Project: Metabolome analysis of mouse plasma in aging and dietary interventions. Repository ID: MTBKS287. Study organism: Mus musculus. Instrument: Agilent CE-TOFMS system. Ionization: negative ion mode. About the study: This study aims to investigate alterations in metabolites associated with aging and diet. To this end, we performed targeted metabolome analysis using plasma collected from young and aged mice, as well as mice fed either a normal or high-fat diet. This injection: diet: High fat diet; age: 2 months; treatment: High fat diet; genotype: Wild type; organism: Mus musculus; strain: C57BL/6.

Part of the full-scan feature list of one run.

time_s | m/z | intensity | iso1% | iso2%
524 | 121.304 | 2.0e3 | - | -
525 | 119.683 | 1.2e4 | - | -
525 | 121.572 | 1.7e3 | - | -
525 | 61.645 | 1.6e3 | - | -
526 | 61.463 | 2.0e3 | - | -
526 | 121.547 | 1.7e3 | - | -
526 | 61.481 | 1.8e3 | - | -
526 | 91.038 | 1.6e3 | - | -
526 | 77.022 | 1.6e3 | - | -
527 | 60.184 | 7.0e3 | - | -
527 | 60.206 | 6.4e3 | - | -
527 | 60.532 | 4.2e3 | - | -
527 | 120.779 | 2.8e3 | - | -
527 | 120.836 | 2.7e3 | - | -
528 | 124.036 | 2.7e3 | - | -
528 | 60.835 | 2.7e3 | - | -
528 | 61.755 | 1.6e3 | - | -
528 | 120.173 | 7.2e3 | - | -
528 | 120.242 | 5.7e3 | - | -
528 | 92.269 | 3.5e3 | - | -
528 | 89.026 | 1.5e3 | - | -
529 | 92.531 | 1.9e3 | - | -
529 | 118.780 | 1.7e3 | - | -
530 | 120.440 | 4.4e3 | - | -
530 | 120.600 | 3.6e3 | - | -
532 | 60.166 | 7.1e3 | - | -
532 | 110.973 | 5.7e3 | - | -
532 | 58.941 | 4.6e3 | - | -
532 | 208.945 | 1.6e3 | - | -
533 | 92.520 | 1.9e3 | - | -
533 | 121.432 | 1.9e3 | - | -
534 | 59.918 | 8.3e3 | - | -
534 | 124.955 | 3.5e3 | - | -
534 | 60.845 | 2.8e3 | - | -
534 | 79.956 | 2.4e3 | - | -
534 | 61.445 | 1.9e3 | - | -
534 | 118.577 | 1.9e3 | - | -
534 | 117.983 | 1.6e3 | - | -
535 | 124.040 | 2.2e3 | - | -
535 | 106.021 | 1.9e3 | - | -
